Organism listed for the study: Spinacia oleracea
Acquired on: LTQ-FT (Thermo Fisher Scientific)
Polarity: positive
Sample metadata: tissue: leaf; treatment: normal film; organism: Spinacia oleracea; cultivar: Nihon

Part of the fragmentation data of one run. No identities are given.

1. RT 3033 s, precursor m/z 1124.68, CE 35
1106.59 29
1105.57 14
1067.60 5
1066.54 100
1065.56 62
1038.58 6
995.65 7
994.58 6

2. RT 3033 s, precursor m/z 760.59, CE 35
725.32 29
724.28 15
712.68 8
619.41 100
605.35 4
594.12 18
577.18 19
575.34 6
549.20 11
522.39 20
504.34 50
496.43 57
478.45 66
475.14 7
421.96 18
357.08 5

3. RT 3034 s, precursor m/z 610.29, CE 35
578.34 9
577.20 22
449.29 21
448.19 100
436.05 13
398.28 20
397.27 94
368.18 11
366.22 6
365.23 13
236.26 9
195.07 18

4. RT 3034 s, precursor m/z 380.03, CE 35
311.99 100
311.19 38
310.14 9

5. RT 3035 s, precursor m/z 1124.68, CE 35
1106.58 26
1105.60 17
1067.59 6
1066.56 100
1065.57 64
1038.60 5
995.52 8
994.53 7

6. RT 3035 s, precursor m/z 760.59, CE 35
732.29 7
704.26 14
663.58 18
645.61 10
619.44 100
605.37 13
594.45 8
533.39 7
522.27 26
506.62 8
504.38 87
496.22 77
478.35 19
455.37 32
388.95 7
368.95 7
298.86 10
263.13 7

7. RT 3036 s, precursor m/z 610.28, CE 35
578.27 8
577.21 22
449.20 25
448.20 100
436.09 11
398.34 21
397.26 92
368.10 11
366.26 4
365.25 14
236.20 9
195.09 16

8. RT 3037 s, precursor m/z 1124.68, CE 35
1106.57 23
1105.60 24
1066.55 83
1065.57 100
1038.59 6
1037.50 5
995.55 8
994.56 9
863.45 4

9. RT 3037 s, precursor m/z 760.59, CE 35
742.26 19
647.43 27
619.53 99
618.67 33
598.16 14
588.11 27
522.48 32
504.42 92
496.41 100
478.46 50
457.20 14
448.02 17
434.77 12
370.90 19
343.18 12
335.79 13
327.34 12
282.82 12

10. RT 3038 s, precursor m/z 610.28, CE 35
592.24 4
578.26 8
577.24 22
449.25 26
448.16 98
436.07 12
398.35 21
397.26 100
368.12 11
366.37 6
365.29 14
236.17 8
195.12 19

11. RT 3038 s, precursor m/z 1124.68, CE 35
1106.58 27
1105.62 7
1067.60 7
1066.60 100
1065.62 36
1038.60 6
995.56 9
864.37 5

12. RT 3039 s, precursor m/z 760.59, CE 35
661.74 13
630.23 9
619.33 100
609.40 15
599.27 23
577.24 19
553.75 35
508.49 12
504.17 41
496.43 47
479.46 13
478.36 30
308.48 11
283.22 16
282.33 10
281.26 10
275.46 11
248.74 10
